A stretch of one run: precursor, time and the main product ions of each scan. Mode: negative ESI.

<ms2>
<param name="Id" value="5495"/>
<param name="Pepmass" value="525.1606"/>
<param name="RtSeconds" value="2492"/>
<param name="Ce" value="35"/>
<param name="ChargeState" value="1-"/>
<masses>175.0333 199.2095 259.1381 310.9682 315.3256 331.1751 349.2412 350.2402 363.2582 364.2075 373.4136 389.3602 393.4305 406.3066 446.3687 463.2830 464.0669 482.4135 489.9260 507.1468 508.3081 509.4482</masses>
<heights>3 2 1 2 1 1 100 51 4 2 1 2 2 2 2 3 2 2 7 8 22 1</heights>
</ms2>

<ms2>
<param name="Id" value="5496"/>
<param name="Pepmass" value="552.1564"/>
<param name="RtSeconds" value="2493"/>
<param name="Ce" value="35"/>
<masses>193.0606 242.1402 303.1653 353.3274 354.1472 384.3524 388.4006 404.3574 456.3494 489.1975 490.2440 491.3766 492.3879 506.2062 508.2327 515.2097 516.2755 531.1439 532.3843 533.3787 534.2712 535.3765</masses>
<heights>19 11 25 11 18 14 14 8 17 48 31 17 58 57 100 18 29 14 12 62 31 8</heights>
</ms2>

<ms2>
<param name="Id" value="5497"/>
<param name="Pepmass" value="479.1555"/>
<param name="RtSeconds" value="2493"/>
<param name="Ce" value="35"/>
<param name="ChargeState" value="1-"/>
<masses>164.0266 167.0110 179.0599 209.0655 285.0852 297.1345 299.1899 300.1514 301.1524 303.2464 309.2476 315.2274 316.1588 317.1407 327.1140 329.2333 341.2760 347.2641 359.1933 389.1140 447.1317</masses>
<heights>2 1 12 1 6 2 5 2 2 1 1 3 20 100 9 2 7 2 31 2 1</heights>
</ms2>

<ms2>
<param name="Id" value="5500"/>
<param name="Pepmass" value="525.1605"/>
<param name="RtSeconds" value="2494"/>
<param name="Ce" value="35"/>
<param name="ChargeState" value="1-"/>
<masses>163.9093 243.2224 319.2131 331.2911 332.3654 336.0557 349.2286 350.2803 362.0431 364.1926 375.2964 445.3919 463.4510 464.4283 466.3639 481.8161 482.5862 490.2274 491.2216 496.1041 507.4263 508.3975</masses>
<heights>1 2 1 3 1 2 100 58 1 2 1 2 7 11 1 5 2 1 3 1 15 10</heights>
</ms2>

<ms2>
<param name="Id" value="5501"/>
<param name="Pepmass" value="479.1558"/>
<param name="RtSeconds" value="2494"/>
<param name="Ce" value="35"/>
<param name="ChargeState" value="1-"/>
<masses>146.0638 164.0470 179.0445 209.0570 223.0833 285.0815 297.2410 299.1601 300.2004 301.1752 303.3136 309.2308 315.3497 316.2497 317.1669 327.1795 329.2723 341.2406 347.2764 359.2179 389.2315 461.2209</masses>
<heights>2 2 10 1 1 7 2 6 3 2 1 2 5 22 100 12 2 6 1 38 3 1</heights>
</ms2>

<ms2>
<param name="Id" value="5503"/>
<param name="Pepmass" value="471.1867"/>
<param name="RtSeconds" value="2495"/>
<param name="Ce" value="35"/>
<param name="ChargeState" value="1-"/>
<masses>185.0457 195.1284 221.1255 231.2453 248.9608 251.3150 253.2080 321.2154 327.2010 341.3457 355.1603 383.0401 389.2507 391.2465 409.1860 413.4431 425.2483 427.1634 429.4702 449.4086 452.7376 453.4313</masses>
<heights>3 3 5 6 19 9 3 4 9 4 4 13 5 26 19 3 100 40 3 5 7 7</heights>
</ms2>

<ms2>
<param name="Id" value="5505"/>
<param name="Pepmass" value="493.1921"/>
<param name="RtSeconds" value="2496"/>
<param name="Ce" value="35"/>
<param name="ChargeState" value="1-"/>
<masses>154.9909 199.1144 293.1273 339.2745 433.3080 449.1518 475.3105</masses>
<heights>16 100 10 1 1 4 2</heights>
</ms2>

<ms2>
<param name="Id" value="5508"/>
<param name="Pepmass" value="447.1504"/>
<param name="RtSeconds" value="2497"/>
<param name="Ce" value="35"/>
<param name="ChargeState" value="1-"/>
<masses>139.0661 140.9721 171.0820 196.9593 240.9603 267.3146 285.0266 321.3002 325.3546 327.0956 339.1769 358.1985 359.4125 361.2291 385.3140 401.1234 402.3640 403.1766 411.3914 427.3294 428.3101 429.2960</masses>
<heights>9 7 9 7 12 22 32 13 7 12 12 7 15 9 17 100 13 78 10 13 11 36</heights>
</ms2>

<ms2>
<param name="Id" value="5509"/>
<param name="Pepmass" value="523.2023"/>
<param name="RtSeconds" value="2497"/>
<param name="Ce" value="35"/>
<masses>155.0922 199.0703 241.1224 270.9255 301.1893 347.3181 361.1442 477.2295 479.2891 505.3401</masses>
<heights>3 43 5 5 23 9 100 2 3 5</heights>
</ms2>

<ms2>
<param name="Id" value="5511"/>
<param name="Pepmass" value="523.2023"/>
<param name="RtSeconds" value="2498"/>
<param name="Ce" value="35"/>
<masses>155.1049 161.0620 199.0116 241.1781 271.0350 301.1984 316.7094 331.3384 343.1744 347.2836 357.1436 361.0646 403.2783 479.1483 505.4446</masses>
<heights>4 1 31 3 6 17 1 1 2 6 1 100 2 3 1</heights>
</ms2>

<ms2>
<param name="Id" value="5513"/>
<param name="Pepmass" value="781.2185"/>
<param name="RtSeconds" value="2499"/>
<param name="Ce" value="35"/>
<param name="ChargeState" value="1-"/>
<masses>447.2569 737.2980</masses>
<heights>1 100</heights>
</ms2>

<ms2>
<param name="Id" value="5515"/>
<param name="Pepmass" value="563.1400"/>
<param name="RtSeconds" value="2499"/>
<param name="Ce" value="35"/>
<masses>167.0071 174.9880 176.8390 180.9822 264.1504 269.1085 270.1787 327.3853 382.8182 387.0004 401.2884 431.2709 443.2761 473.0443 475.2871 479.3093 503.0484 517.1990 519.1047 521.1815 543.0963 545.2845</masses>
<heights>7 3 2 2 2 100 2 3 2 6 18 36 5 5 3 6 3 2 5 8 3 18</heights>
</ms2>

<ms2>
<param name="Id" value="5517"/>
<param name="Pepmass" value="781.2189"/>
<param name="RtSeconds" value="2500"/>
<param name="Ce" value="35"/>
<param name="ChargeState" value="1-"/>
<masses>737.3033</masses>
<heights>100</heights>
</ms2>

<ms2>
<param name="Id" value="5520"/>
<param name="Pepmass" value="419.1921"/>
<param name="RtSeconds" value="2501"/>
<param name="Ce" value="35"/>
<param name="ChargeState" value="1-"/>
<masses>137.0971 156.1645 214.0142 265.1025 269.0993 277.0132 285.0670 291.1869 304.1647 323.0499 332.3612 339.3861 345.3886 347.1808 359.2823 365.2935 370.9779 372.9620 375.3268 383.4576 389.4674 401.3411</masses>
<heights>3 3 4 3 2 4 3 2 3 7 14 4 100 9 6 33 2 7 13 26 6 36</heights>
</ms2>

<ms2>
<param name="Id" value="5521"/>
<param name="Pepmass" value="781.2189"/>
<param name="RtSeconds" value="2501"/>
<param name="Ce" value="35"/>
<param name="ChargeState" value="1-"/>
<masses>447.2429 661.2645 737.2950 738.3698</masses>
<heights>3 2 100 98</heights>
</ms2>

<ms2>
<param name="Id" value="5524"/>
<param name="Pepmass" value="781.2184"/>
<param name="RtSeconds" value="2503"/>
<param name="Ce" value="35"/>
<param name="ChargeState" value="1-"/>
<masses>661.3439 737.2872 738.2979</masses>
<heights>2 100 69</heights>
</ms2>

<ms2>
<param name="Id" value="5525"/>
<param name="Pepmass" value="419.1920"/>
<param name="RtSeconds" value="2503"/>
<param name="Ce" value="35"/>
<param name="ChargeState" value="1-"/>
<masses>129.9334 239.0530 243.0562 257.2952 306.9169 331.0901 345.4089 348.2213 357.0726 358.0457 359.4059 362.4154 365.3028 373.2083 375.2778 383.3243 387.0259 388.1629 389.4118 399.3978 400.3158 401.4700</masses>
<heights>2 12 2 2 2 6 100 4 4 2 9 2 9 8 8 25 4 1 3 7 4 3</heights>
</ms2>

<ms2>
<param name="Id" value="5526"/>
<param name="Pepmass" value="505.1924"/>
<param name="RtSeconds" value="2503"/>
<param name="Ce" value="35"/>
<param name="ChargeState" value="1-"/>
<masses>293.1281 325.2575 459.2852 487.1728</masses>
<heights>2 1 100 2</heights>
</ms2>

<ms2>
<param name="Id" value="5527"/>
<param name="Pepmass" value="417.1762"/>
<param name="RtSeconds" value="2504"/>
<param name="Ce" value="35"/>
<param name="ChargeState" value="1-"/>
<masses>151.0632 186.9673 205.1462 237.0732 240.9457 249.0295 251.2575 255.0854 287.2900 327.2428 330.1087 339.9622 343.3012 345.2454 355.2482 357.0312 358.9824 372.0728 373.1429 387.2811 399.2327 402.4825</masses>
<heights>14 15 18 10 11 18 12 9 18 10 13 10 27 13 10 8 9 45 75 100 47 15</heights>
</ms2>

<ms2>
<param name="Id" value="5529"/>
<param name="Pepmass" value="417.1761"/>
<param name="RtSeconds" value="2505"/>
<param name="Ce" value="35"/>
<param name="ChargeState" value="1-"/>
<masses>150.9588 165.0291 204.9291 235.0521 241.0894 249.0887 269.2293 273.3260 309.0967 325.2023 337.4095 340.1295 341.3383 345.1295 359.3803 373.0454 375.3385 383.1784 387.1546 397.1585 399.2798 402.2163</masses>
<heights>6 15 12 6 11 8 5 9 11 6 13 23 20 11 12 28 9 10 100 10 20 6</heights>
</ms2>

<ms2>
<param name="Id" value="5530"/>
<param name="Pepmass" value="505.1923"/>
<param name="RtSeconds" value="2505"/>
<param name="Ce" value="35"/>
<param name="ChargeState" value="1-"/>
<masses>293.0630 459.2486 487.1776</masses>
<heights>1 100 1</heights>
</ms2>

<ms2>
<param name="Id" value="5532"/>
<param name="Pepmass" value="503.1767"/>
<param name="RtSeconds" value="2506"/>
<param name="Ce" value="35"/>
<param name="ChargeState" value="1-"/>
<masses>223.9880 233.0717 237.1057 241.1148 248.9399 267.1375 293.1446 297.9333 336.0942 338.1946 341.3237 342.8898 355.3014 373.1046 383.2035 384.2795 401.2573 426.8586 457.0548 459.3099 485.1774 488.3615</masses>
<heights>5 9 4 6 11 4 50 5 5 15 11 4 4 5 100 5 4 5 52 12 21 8</heights>
</ms2>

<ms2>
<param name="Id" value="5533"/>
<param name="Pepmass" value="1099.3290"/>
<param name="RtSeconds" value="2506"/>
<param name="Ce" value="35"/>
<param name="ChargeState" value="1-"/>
<masses>547.1910 565.2524 709.3556 739.7540 741.3318 795.2976 889.3363 901.5481 902.6332 903.2670 919.1780 937.3015 957.3486 1051.2803 1081.3257</masses>
<heights>13 16 1 1 41 3 3 1 3 10 12 100 2 1 11</heights>
</ms2>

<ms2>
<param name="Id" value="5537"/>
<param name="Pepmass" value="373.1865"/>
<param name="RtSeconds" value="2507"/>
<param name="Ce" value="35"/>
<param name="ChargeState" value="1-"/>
<masses>113.0087 123.0222 140.9663 142.9529 176.9191 178.1269 179.0532 193.0722 194.0609 203.1532 215.9907 218.9813 230.9249 249.1611 250.2385 310.2086 312.6802 313.3521 325.3181 327.1146 343.2712 355.1632</masses>
<heights>9 10 7 9 16 15 47 100 18 31 10 48 30 81 11 8 9 63 53 51 50 77</heights>
</ms2>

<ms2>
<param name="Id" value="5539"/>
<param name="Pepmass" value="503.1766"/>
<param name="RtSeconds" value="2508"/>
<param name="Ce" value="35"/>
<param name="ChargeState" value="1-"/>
<masses>149.9034 194.0504 233.0800 235.8582 236.8481 241.0185 267.2816 293.2052 338.2169 339.1545 341.2395 382.0218 383.2859 417.4303 443.2123 456.9977 457.9040 459.2983 461.2285 483.1714 484.3829 485.3307</masses>
<heights>13 14 15 7 8 9 9 84 23 17 7 19 100 7 15 89 6 17 9 9 34 48</heights>
</ms2>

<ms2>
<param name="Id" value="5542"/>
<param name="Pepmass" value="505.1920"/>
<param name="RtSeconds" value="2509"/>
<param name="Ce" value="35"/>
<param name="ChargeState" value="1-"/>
<masses>179.0777 283.1199 327.0960 417.2207 421.1838 459.3486 461.1909 463.1298 489.2684</masses>
<heights>1 8 4 2 2 3 100 14 2</heights>
</ms2>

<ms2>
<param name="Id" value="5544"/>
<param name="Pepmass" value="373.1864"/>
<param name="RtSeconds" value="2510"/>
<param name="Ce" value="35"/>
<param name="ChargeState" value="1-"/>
<masses>122.9887 161.0820 177.9019 179.1150 193.0221 194.0211 203.0797 216.1031 219.0437 231.1999 249.1246 250.1155 295.8416 308.1487 311.1708 313.1755 325.2183 327.0875 329.0959 333.8523 343.2470 355.1970</masses>
<heights>8 5 16 36 100 18 13 16 33 19 52 5 6 3 7 34 28 6 4 5 48 59</heights>
</ms2>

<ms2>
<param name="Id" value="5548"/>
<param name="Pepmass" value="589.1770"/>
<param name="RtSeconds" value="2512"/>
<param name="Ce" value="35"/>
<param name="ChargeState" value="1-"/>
<masses>189.0826 240.9945 267.1986 285.2127 373.1111 399.0740 403.0430 412.8928 417.2418 429.1643 433.2982 445.2994 447.2580 507.3839 509.0814 524.4899 527.4094 543.3672 545.2283 558.4681 569.2408 571.1851</masses>
<heights>3 2 2 2 2 13 3 3 10 9 2 2 7 6 2 2 5 5 100 3 4 16</heights>
</ms2>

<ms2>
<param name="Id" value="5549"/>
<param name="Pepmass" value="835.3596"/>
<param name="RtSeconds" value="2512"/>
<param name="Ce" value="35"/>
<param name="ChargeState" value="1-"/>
<masses>373.0457 389.1035 390.0540 429.4948 476.9420 559.6310 593.3559 594.2526 595.2687 607.0648 643.2541 648.9844 673.1663 723.2408 738.5203 749.2851 755.7294 790.2390 791.1777 802.9775 816.4520 817.4638</masses>
<heights>39 10 12 13 18 12 10 40 24 17 11 12 11 10 11 100 12 16 63 25 17 42</heights>
</ms2>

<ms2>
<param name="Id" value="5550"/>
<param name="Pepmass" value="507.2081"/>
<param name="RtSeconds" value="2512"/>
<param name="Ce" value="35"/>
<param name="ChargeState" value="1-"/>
<masses>283.1209 325.3602 327.2648 331.2166 345.0006 375.1623 387.2122 417.1873 421.2941 447.2568 459.2259 460.4931 461.2320 463.2740 489.3539</masses>
<heights>10 1 12 1 1 1 1 4 3 1 6 13 100 17 2</heights>
</ms2>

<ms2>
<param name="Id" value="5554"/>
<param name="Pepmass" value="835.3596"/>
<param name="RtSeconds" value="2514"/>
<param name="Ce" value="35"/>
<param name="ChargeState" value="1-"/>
<masses>372.3405 373.1353 471.0948 473.4102 508.5153 567.3857 593.9691 605.4391 638.0237 673.4288 709.0148 719.2722 738.9673 749.1075 773.7404 775.6070 789.8908 791.3393 799.4860 815.5126 816.3235 817.3465</masses>
<heights>39 50 17 17 21 15 32 40 16 43 18 16 33 100 16 20 32 70 24 20 26 87</heights>
</ms2>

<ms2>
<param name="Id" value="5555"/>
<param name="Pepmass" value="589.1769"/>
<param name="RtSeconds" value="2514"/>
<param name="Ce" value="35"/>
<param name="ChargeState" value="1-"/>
<masses>188.9933 285.0648 399.1418 403.1329 417.2477 427.1085 429.2435 435.3509 447.3527 461.2966 471.3852 483.2029 507.1919 509.2581 541.5424 543.3221 545.3290 558.9911 567.0458 569.2011 570.7405 571.3926</masses>
<heights>2 5 15 3 8 9 6 2 3 2 3 2 4 5 3 7 100 3 2 10 8 31</heights>
</ms2>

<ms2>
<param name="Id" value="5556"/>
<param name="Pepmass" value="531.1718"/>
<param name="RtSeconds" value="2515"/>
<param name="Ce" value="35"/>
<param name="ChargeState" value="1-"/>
<masses>155.0084 156.9135 174.9879 178.1201 179.1339 193.1434 198.9299 201.0014 217.0221 259.0612 277.0490 283.0648 301.0860 319.1815 337.2184 341.2487 369.0765 445.2316 485.2167 487.1921 499.4257 513.2480</masses>
<heights>5 9 4 8 3 27 3 4 30 10 61 4 3 44 100 3 3 3 3 9 4 4</heights>
</ms2>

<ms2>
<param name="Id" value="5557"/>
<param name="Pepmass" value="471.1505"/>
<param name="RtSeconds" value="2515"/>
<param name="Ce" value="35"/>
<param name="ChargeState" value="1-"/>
<masses>383.2034 425.1875</masses>
<heights>100 2</heights>
</ms2>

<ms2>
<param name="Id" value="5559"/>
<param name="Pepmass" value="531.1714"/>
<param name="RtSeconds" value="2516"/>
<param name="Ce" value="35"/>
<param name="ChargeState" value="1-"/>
<masses>156.8637 163.0479 174.9719 178.0784 179.1061 180.9339 193.1501 198.9679 203.2491 217.0534 259.0565 277.0598 283.2959 300.9941 319.0795 333.3810 337.2137 341.2579 424.0869 445.2708 469.2543 513.2226</masses>
<heights>12 10 16 20 4 5 39 3 4 33 20 76 5 3 29 5 100 5 4 8 6 9</heights>
</ms2>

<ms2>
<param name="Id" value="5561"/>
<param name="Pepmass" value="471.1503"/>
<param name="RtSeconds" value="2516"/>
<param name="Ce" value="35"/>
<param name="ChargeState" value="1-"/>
<masses>383.1972 425.2921</masses>
<heights>100 1</heights>
</ms2>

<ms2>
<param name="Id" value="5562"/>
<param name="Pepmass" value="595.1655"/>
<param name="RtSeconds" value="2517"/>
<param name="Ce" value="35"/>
<masses>167.0771 203.1073 267.0480 275.1882 383.2026 401.3456 419.4250 427.2333 429.1864 445.2313 459.2518 463.2496 550.6857 551.3430 563.3211 575.1633 576.4045 577.1812</masses>
<heights>5 2 1 1 5 3 3 100 2 20 10 2 7 36 54 1 4 7</heights>
</ms2>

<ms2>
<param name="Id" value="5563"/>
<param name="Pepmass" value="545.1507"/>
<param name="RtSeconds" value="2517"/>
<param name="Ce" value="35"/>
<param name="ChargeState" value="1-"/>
<masses>241.1403 267.0834 269.1731 285.1409 337.3178 373.2939 381.2085 399.1823 413.2390 417.2829 485.0666 501.2773 503.3373 527.2332</masses>
<heights>8 2 2 7 2 34 1 98 2 100 1 41 1 9</heights>
</ms2>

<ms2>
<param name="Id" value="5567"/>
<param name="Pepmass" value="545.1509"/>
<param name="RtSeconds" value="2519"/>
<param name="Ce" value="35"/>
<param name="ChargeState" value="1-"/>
<masses>193.0001 241.0808 269.1444 285.1405 337.0893 373.2507 399.2590 413.1303 417.2009 485.2870 501.2792 503.3787 526.7619 527.4079</masses>
<heights>2 8 3 4 2 32 80 3 100 2 45 2 1 6</heights>
</ms2>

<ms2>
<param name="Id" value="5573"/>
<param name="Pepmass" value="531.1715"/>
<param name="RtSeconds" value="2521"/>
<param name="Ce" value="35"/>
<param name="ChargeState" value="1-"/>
<masses>162.8618 179.9637 193.1110 194.1478 201.1524 217.0623 217.9752 258.8782 260.0432 277.0893 278.0381 302.2877 319.1418 320.0895 324.3040 337.0972 338.2248 341.0764 399.3197 488.2925 490.1305 514.3047</masses>
<heights>10 5 28 26 10 24 15 13 7 40 42 5 30 36 9 100 54 9 7 8 5 8</heights>
</ms2>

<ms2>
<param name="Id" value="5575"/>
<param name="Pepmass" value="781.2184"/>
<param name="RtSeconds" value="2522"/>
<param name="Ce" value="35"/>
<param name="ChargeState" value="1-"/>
<masses>457.1655 539.0610 563.4023 564.2697 661.2359 662.2825 697.3776 735.4550 737.5099 738.4551 739.4000 753.4443 765.4440</masses>
<heights>1 2 4 6 4 14 1 3 5 26 100 1 2</heights>
</ms2>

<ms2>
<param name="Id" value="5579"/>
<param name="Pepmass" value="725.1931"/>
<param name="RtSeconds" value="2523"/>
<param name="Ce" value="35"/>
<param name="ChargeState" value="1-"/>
<masses>267.9763 269.1062 311.2339 371.1990 413.2501 431.1685 443.2299 545.2658 563.2723 605.3183 680.3019 681.2952 706.7751 707.3997</masses>
<heights>2 94 4 2 2 25 1 100 26 20 1 2 1 2</heights>
</ms2>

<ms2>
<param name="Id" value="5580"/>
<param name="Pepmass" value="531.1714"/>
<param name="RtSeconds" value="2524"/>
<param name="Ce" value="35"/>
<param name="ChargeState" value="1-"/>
<masses>156.9443 162.9476 163.9264 171.8568 174.8098 179.1865 193.0982 194.0596 203.1113 217.1102 218.1384 259.2637 260.1520 277.0455 278.1693 319.1146 320.0672 337.1504 338.1652 486.1784 488.0822 514.2951</masses>
<heights>15 23 6 6 10 12 62 32 6 27 15 11 12 74 53 42 29 100 63 9 9 24</heights>
</ms2>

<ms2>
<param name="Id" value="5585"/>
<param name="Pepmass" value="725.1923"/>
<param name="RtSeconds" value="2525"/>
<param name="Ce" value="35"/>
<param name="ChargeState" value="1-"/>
<masses>268.0766 269.1101 293.0880 311.0732 413.1316 431.2222 527.3314 545.2582 546.1461 563.2398 595.2092 604.7282 605.3732 680.2979 707.2616</masses>
<heights>2 90 1 4 1 24 1 100 1 20 1 2 16 1 3</heights>
</ms2>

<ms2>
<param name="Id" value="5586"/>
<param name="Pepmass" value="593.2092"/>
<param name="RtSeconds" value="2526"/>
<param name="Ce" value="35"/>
<masses>299.1891 341.0163 353.1088 373.1454 382.9988 387.6883 399.3603 413.2763 417.2672 451.2150 461.1471 473.1016 505.1868 512.9016 533.4875 546.6849 547.4391 549.2939 559.0489 561.7758 574.4728 575.2691</masses>
<heights>5 6 4 9 4 6 6 6 17 5 6 10 11 7 4 8 10 100 5 11 8 33</heights>
</ms2>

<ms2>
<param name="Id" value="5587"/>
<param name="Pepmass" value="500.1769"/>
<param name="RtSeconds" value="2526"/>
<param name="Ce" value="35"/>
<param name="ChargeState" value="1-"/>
<masses>170.9339 244.0599 280.3167 306.0624 378.3953 384.1387 399.1211 407.4890 408.5020 415.1414 438.9545 453.2952 454.2952 455.3061 456.3083 458.4214 461.2440 463.1194 464.3624 472.1028 482.1454 483.0530</masses>
<heights>2 4 3 5 2 9 4 4 4 4 3 13 100 13 32 4 4 5 9 6 17 3</heights>
</ms2>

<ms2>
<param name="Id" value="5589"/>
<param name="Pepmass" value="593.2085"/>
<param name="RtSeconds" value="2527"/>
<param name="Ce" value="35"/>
<masses>255.2477 264.0723 283.2637 335.3953 373.2810 389.4094 399.2505 417.4431 428.2859 430.3751 431.1065 461.4387 473.2169 473.9912 505.2634 507.3647 519.1512 531.1258 547.3029 549.3074 574.3701 575.3710</masses>
<heights>7 4 5 8 8 11 5 13 4 4 6 8 18 4 8 9 4 4 29 100 10 41</heights>
</ms2>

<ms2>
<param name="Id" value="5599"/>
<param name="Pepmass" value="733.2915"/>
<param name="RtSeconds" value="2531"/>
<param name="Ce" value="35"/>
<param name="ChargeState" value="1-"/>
<masses>233.2300 347.2780 371.3310 377.3209 395.2816 396.3843 435.0611 465.3308 491.3582 509.3203 527.3553 553.3215 571.4211 572.3098 615.6170 623.5165 637.2206 673.2432 689.3221 697.3730 715.3600 716.3290</masses>
<heights>11 2 1 12 62 1 1 2 9 12 1 25 100 3 2 1 1 3 7 7 66 2</heights>
</ms2>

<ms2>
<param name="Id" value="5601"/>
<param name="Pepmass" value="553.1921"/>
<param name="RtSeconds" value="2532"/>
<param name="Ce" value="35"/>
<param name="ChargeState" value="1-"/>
<masses>259.0783 345.2266 357.1919 505.1965 535.2073</masses>
<heights>1 1 100 3 6</heights>
</ms2>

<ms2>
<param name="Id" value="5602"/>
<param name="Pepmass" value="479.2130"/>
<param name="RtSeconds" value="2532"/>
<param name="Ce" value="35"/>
<masses>148.9374 160.8642 167.1127 169.0850 185.1021 190.9677 245.0182 291.2005 309.1929 316.2184 317.1414 329.1457 337.2783 347.2593 348.3549 359.2220 389.3047 393.1341 433.3590 434.8661 435.4890 461.2900</masses>
<heights>3 2 4 1 1 3 2 1 2 3 15 7 1 100 1 2 4 2 4 2 1 34</heights>
</ms2>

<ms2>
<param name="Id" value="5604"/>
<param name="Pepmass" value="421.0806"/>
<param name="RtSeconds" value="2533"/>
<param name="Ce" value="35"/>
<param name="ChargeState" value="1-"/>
<masses>128.9944 135.0542 138.8324 161.0261 167.0807 179.1145 211.0169 239.0598 241.0378 257.0629 259.1211 331.0469 335.1357 341.1639 345.2632 346.8407 361.1970 375.3880 377.1936 379.4200 385.3574 403.2268</masses>
<heights>1 5 1 4 3 7 1 13 100 54 3 1 16 15 1 7 1 2 37 1 10 4</heights>
</ms2>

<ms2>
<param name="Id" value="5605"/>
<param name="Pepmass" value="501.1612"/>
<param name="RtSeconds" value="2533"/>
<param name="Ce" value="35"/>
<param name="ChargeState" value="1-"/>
<masses>142.8506 157.0746 163.0784 175.0679 199.0116 201.0866 217.1181 259.0448 272.3216 277.0353 319.0382 337.1858 339.1366 433.3861 454.2862 455.3268 456.3457 457.4250 465.3979 469.2528 482.4854 483.2744</masses>
<heights>6 6 7 8 5 5 25 15 4 59 23 100 5 5 22 10 15 9 63 4 4 16</heights>
</ms2>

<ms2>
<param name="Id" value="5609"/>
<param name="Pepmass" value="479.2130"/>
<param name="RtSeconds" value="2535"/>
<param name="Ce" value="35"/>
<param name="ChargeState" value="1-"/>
<masses>141.0135 149.0098 167.1347 169.1616 185.1029 191.1702 233.0903 284.9889 291.1298 309.2125 317.1287 329.1503 347.2070 348.0520 359.1259 389.2615 433.3154 435.2348 443.3237 461.3097</masses>
<heights>2 2 2 1 2 4 1 1 1 1 15 8 100 1 3 2 4 4 2 46</heights>
</ms2>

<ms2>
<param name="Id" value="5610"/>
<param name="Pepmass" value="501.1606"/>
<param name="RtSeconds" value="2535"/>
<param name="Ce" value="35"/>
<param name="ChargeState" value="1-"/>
<masses>153.0055 157.0655 161.0628 162.9953 174.9869 179.0416 198.9459 217.0449 259.0504 277.1502 319.0919 337.2101 369.0600 383.3849 421.0707 454.3009 455.2460 456.2606 457.1457 465.3848 469.2642 483.3808</masses>
<heights>3 14 3 14 6 3 9 28 9 72 30 100 4 4 3 12 12 12 11 67 3 14</heights>
</ms2>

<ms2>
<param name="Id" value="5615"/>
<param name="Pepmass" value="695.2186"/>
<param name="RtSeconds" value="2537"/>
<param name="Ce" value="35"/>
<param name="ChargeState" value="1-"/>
<masses>235.1880 271.2346 295.1243 307.1172 309.0918 327.2659 337.1763 339.2603 355.1713 357.4025 403.1042 473.1635 519.3677 551.2733 563.5405 607.2239 609.5332 649.3078 650.2840 651.3984 677.0118 677.7285</masses>
<heights>8 1 2 3 2 3 100 4 80 2 4 3 3 1 1 4 3 6 2 14 12 3</heights>
</ms2>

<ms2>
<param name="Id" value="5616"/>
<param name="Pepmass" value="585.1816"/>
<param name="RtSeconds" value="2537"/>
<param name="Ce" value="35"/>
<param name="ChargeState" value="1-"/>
<masses>409.3336 421.2695 439.2137 453.3089 457.2281 567.2657</masses>
<heights>1 2 10 1 100 1</heights>
</ms2>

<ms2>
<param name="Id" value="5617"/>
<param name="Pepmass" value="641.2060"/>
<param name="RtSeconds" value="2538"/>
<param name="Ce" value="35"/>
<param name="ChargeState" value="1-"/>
<masses>316.3850 323.2214 329.3923 446.9967 465.3790 479.4395 491.4431 495.0339 497.4161 512.4161 513.1372 518.3716 523.3538 539.3160 553.2137 555.2658 563.2798 577.4749 579.4913 595.1072 597.2707 623.2155</masses>
<heights>7 7 10 8 60 10 9 11 27 10 7 10 13 26 23 9 10 18 27 18 100 87</heights>
</ms2>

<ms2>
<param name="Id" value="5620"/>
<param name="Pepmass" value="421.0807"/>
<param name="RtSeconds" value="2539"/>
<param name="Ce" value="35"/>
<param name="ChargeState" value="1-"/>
<masses>135.0378 149.0403 159.1354 166.9438 169.0355 176.9366 179.0041 211.2463 239.0570 241.0528 241.9397 257.0312 259.1984 335.1178 341.2606 347.3669 377.1906 385.3567 402.8919</masses>
<heights>5 1 1 1 1 1 9 1 17 100 3 49 6 10 15 15 31 12 3</heights>
</ms2>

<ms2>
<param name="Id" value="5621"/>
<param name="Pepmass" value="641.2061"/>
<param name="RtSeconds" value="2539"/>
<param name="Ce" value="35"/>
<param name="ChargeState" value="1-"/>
<masses>431.3064 461.1730 465.3697 475.3193 477.3246 478.9818 491.4155 495.2521 497.3018 509.9338 521.2444 525.5453 539.2742 553.6423 563.4255 579.4031 581.4767 595.2293 597.2570 605.3171 609.1630 623.4489</masses>
<heights>7 9 86 7 11 7 19 7 29 7 7 10 49 7 10 19 23 40 36 7 11 100</heights>
</ms2>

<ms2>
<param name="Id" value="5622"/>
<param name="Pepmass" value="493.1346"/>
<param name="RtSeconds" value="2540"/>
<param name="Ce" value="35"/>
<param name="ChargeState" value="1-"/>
<masses>171.0770 299.1624 331.1441 332.1261 339.2251 340.2265 373.2030</masses>
<heights>1 2 100 17 10 1 1</heights>
</ms2>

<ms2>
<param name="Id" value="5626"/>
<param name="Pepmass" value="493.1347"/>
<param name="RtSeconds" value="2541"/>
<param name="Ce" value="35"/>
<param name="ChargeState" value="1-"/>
<masses>171.0311 299.1658 331.1378 332.1190 339.1756 340.1495 373.1830 450.4244</masses>
<heights>1 2 100 27 11 2 1 1</heights>
</ms2>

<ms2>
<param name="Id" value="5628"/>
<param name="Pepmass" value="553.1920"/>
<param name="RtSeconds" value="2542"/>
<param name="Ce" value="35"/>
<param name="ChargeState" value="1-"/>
<masses>195.1202 345.2756 346.1647 357.2425 358.2197 363.9848 391.9777 403.4152 506.1801 536.1831</masses>
<heights>3 2 3 65 100 1 1 1 3 9</heights>
</ms2>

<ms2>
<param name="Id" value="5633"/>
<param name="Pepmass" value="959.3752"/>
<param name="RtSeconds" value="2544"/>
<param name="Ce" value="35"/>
<masses>299.2073 331.0998 332.0641 463.4152 465.3546 484.5464 493.1019 494.2654 548.5461 701.8137 729.6311 743.6498 796.2496 797.4753 802.4417 843.6555 867.9372 914.4156 915.5292 929.3664 941.4236</masses>
<heights>14 62 3 5 18 5 100 3 2 4 2 7 3 2 3 1 1 1 37 1 3</heights>
</ms2>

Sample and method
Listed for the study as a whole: Petroselinum crispum, blank sample
Acquired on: LTQ-FT (Thermo Fisher Scientific)
Sample: treatment: cultivation shelf grown; organism: Petroselinum crispum; cultivar: Paramount; tissue: root
Study: LC-MS analysis of parsley
